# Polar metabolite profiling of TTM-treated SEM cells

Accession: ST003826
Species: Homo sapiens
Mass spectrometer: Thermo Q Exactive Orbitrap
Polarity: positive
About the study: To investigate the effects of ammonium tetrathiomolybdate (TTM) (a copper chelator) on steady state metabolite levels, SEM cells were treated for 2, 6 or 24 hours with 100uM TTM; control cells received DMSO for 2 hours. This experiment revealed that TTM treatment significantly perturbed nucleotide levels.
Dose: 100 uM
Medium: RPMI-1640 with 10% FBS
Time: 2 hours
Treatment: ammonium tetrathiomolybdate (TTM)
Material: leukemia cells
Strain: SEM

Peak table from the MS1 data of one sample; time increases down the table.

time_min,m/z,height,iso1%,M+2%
3.46,242.114,2.6e5,-,-
3.46,212.104,2.5e5,-,-
3.46,513.087,2.2e5,-,-
3.46,368.426,2.2e5,-,-
3.46,815.637,1.9e5,-,-
3.46,237.049,1.8e5,-,-
3.46,747.610,1.7e5,-,-
3.46,214.108,1.5e5,-,-
3.46,808.585,1.4e5,-,-
3.46,420.319,1.3e5,-,-
3.46,97.102,1.3e5,-,-
3.48,227.103,7.5e5,-,-
3.48,273.120,4.3e5,-,-
3.48,263.070,3.8e5,-,-
3.48,122.072,3.0e5,-,-
3.48,240.143,1.6e5,-,-
3.48,185.111,1.6e5,-,-
3.48,663.456,1.5e5,-,-
3.48,265.083,1.5e5,-,-
3.48,295.093,1.3e5,-,-
3.50,270.316,4.8e5,-,-
3.50,230.066,3.2e5,-,-
3.50,169.069,2.9e5,-,-
3.50,759.574,2.4e5,-,-
3.50,311.124,2.1e5,-,-
3.50,346.114,2.0e5,-,-
3.50,271.093,2.0e5,-,-
3.50,525.954,1.9e5,-,-
3.50,260.125,1.9e5,-,-
3.50,346.071,1.9e5,-,-
3.50,248.077,1.9e5,-,-
3.50,229.091,1.8e5,-,-
3.50,365.208,1.8e5,-,-
3.50,190.098,1.5e5,-,-
3.50,790.561,1.4e5,-,-
3.50,123.092,1.4e5,-,-
3.50,189.087,1.3e5,-,-
3.50,91.054,1.3e5,-,-
3.52,242.103,4.3e5,-,-
3.52,127.051,4.1e5,-,-
